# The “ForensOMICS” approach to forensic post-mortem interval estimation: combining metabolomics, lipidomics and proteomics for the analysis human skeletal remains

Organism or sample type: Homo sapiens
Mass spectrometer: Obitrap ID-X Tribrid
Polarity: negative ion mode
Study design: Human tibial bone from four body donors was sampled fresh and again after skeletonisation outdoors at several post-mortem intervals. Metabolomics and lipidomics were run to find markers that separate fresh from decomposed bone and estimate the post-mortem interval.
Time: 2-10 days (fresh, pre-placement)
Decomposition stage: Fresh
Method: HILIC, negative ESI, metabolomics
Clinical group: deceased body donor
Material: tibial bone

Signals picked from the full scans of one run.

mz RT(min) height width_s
412.182 1.66 1.8e5 5
598.015 1.66 1.7e5 4
582.287 1.66 1.6e5 6
453.158 1.66 1.4e5 3
425.214 1.66 1.4e5 6
455.225 1.66 1.4e5 5
425.164 1.66 1.1e5 4
430.192 1.66 1.0e5 5
357.139 1.66 9.9e4 4
407.167 1.66 9.0e4 3
402.198 1.66 9.0e4 5
564.276 1.66 8.9e4 4
538.261 1.66 8.9e4 5
571.346 1.66 8.7e4 3
383.205 1.66 8.5e4 4
608.302 1.66 7.7e4 9
415.181 1.66 7.5e4 6
598.282 1.66 7.3e4 8
710.347 1.66 7.3e4 7
885.407 1.66 6.8e4 8
572.267 1.66 6.6e4 5
386.166 1.66 6.3e4 3
764.395 1.66 5.6e4 4
591.303 1.67 2.6e5 6
444.971 1.67 2.6e5 5
484.201 1.67 2.5e5 4
469.240 1.67 2.4e5 5
426.197 1.67 2.3e5 5
414.198 1.67 2.0e5 5
416.213 1.67 1.9e5 4
470.223 1.67 1.9e5 5
552.277 1.67 1.7e5 4
385.171 1.67 1.6e5 5
367.211 1.67 1.5e5 6
382.208 1.67 1.5e5 5
596.303 1.67 1.5e5 5
444.208 1.67 1.3e5 5
556.271 1.67 1.3e5 9
681.356 1.67 1.2e5 8
400.182 1.67 1.2e5 6
495.219 1.67 1.2e5 6
604.110 1.67 1.2e5 2
501.230 1.67 1.1e5 5
468.207 1.67 1.1e5 5
572.303 1.67 1.1e5 6
523.250 1.67 1.1e5 6
479.224 1.67 9.9e4 6
625.295 1.67 9.9e4 7
584.268 1.67 9.6e4 4
356.106 1.67 9.6e4 2
427.180 1.67 9.5e4 4
424.182 1.67 9.3e4 6
766.371 1.67 9.2e4 5
586.319 1.67 8.5e4 4
727.461 1.67 8.3e4 7
371.155 1.67 8.3e4 4
401.165 1.67 8.2e4 3
533.234 1.67 7.7e4 4
625.330 1.67 7.6e4 8
467.260 1.67 7.6e4 4
655.341 1.67 7.4e4 9
565.259 1.67 7.4e4 3
439.179 1.67 6.9e4 5
464.213 1.67 6.7e4 5
423.234 1.67 6.2e4 9
440.213 1.68 2.5e5 6
525.266 1.68 2.2e5 5
481.240 1.68 2.1e5 6
369.226 1.68 2.0e5 5
357.176 1.68 1.9e5 4
485.236 1.68 1.9e5 6
412.218 1.68 1.8e5 5
368.192 1.68 1.8e5 6
495.256 1.68 1.8e5 6
380.975 1.68 1.7e5 4
515.282 1.68 1.7e5 5
355.161 1.68 1.6e5 6
499.251 1.68 1.6e5 6
430.229 1.68 1.6e5 5
439.230 1.68 1.5e5 5
555.276 1.68 1.4e5 6
501.267 1.68 1.4e5 4
459.222 1.68 1.3e5 5
540.277 1.68 1.3e5 10
529.262 1.68 1.3e5 6
356.192 1.68 1.3e5 4
553.261 1.68 1.2e5 8
513.266 1.68 1.2e5 6
381.176 1.68 1.2e5 5
487.251 1.68 1.2e5 6
387.187 1.68 1.1e5 5
628.329 1.68 1.1e5 4
367.160 1.68 1.1e5 5
542.292 1.68 1.0e5 8
543.277 1.68 1.0e5 5
388.182 1.68 1.0e5 4
436.182 1.68 9.8e4 5
445.207 1.68 9.7e4 4
665.324 1.68 9.5e4 5
380.192 1.68 9.4e4 7
625.448 1.68 9.3e4 2
427.230 1.68 9.2e4 4
353.145 1.68 9.0e4 6
386.203 1.68 8.9e4 4
408.187 1.68 8.9e4 8
542.257 1.68 8.7e4 4
669.355 1.68 8.7e4 6
486.255 1.68 8.7e4 7
626.313 1.68 8.6e4 4
486.218 1.68 8.3e4 5
384.224 1.68 8.3e4 5
371.242 1.68 8.2e4 3
465.245 1.68 8.0e4 4
653.359 1.68 7.4e4 6
537.265 1.68 7.4e4 7
398.166 1.68 7.2e4 5
767.407 1.68 7.2e4 8
395.192 1.68 6.5e4 8
779.409 1.68 6.1e4 5
383.155 1.68 6.1e4 3
547.277 1.69 2.6e5 5
654.107 1.69 2.3e5 4
428.213 1.69 2.2e5 5
503.251 1.69 1.9e5 4
456.207 1.69 1.9e5 5
424.218 1.69 1.8e5 6
442.229 1.69 1.8e5 5
384.187 1.69 1.8e5 5
370.208 1.69 1.7e5 5
554.292 1.69 1.5e5 6
507.255 1.69 1.4e5 7
456.245 1.69 1.4e5 4
473.235 1.69 1.4e5 5
566.292 1.69 1.4e5 7
472.240 1.69 1.2e5 5
493.240 1.69 1.2e5 6
355.247 1.69 1.1e5 5
366.177 1.69 1.1e5 5
361.150 1.69 1.1e5 4
458.224 1.69 1.1e5 6
617.317 1.69 1.1e5 4
422.203 1.69 1.0e5 5
569.292 1.69 9.6e4 4
379.247 1.69 9.4e4 5
665.360 1.69 9.2e4 3
634.317 1.69 8.7e4 4
394.208 1.69 8.5e4 5
640.330 1.69 8.3e4 4
594.287 1.69 8.3e4 5
352.219 1.69 8.2e4 5
629.324 1.69 7.4e4 5
479.260 1.69 7.3e4 8
388.218 1.69 6.8e4 14
415.217 1.69 6.7e4 8
450.233 1.69 5.5e4 7
497.271 1.70 2.2e5 4
527.282 1.70 1.8e5 7
383.192 1.70 1.7e5 5
509.271 1.70 1.7e5 8
371.192 1.70 1.7e5 6
454.229 1.70 1.6e5 6
369.176 1.70 1.5e5 8
483.255 1.70 1.4e5 5
541.261 1.70 1.3e5 6
484.239 1.70 1.2e5 5
555.352 1.70 1.2e5 5
359.192 1.70 1.2e5 6
651.344 1.70 1.1e5 6
400.218 1.70 1.1e5 5
399.186 1.70 1.1e5 5
541.298 1.70 1.1e5 4
438.234 1.70 1.0e5 5
511.287 1.70 1.0e5 7
556.307 1.70 1.0e5 5
468.245 1.70 9.8e4 5
546.280 1.70 9.6e4 4
494.968 1.70 9.3e4 4
499.287 1.70 9.3e4 4
594.323 1.70 9.2e4 8
497.333 1.70 9.1e4 4
610.318 1.70 9.1e4 7
357.263 1.70 9.0e4 5
652.328 1.70 8.6e4 4
458.260 1.70 8.3e4 4
469.277 1.70 8.1e4 4
567.276 1.70 8.0e4 5
359.221 1.70 7.2e4 7
722.385 1.70 6.9e4 4
470.260 1.70 6.7e4 11
551.280 1.70 6.7e4 6
413.201 1.70 6.5e4 7
435.235 1.70 5.3e4 3
483.293 1.70 5.1e4 3
466.228 1.70 5.0e4 7
520.265 1.71 1.9e5 3
539.282 1.71 1.9e5 4
396.223 1.71 1.5e5 5
354.233 1.71 1.5e5 8
426.234 1.71 1.5e5 7
493.275 1.71 1.5e5 4
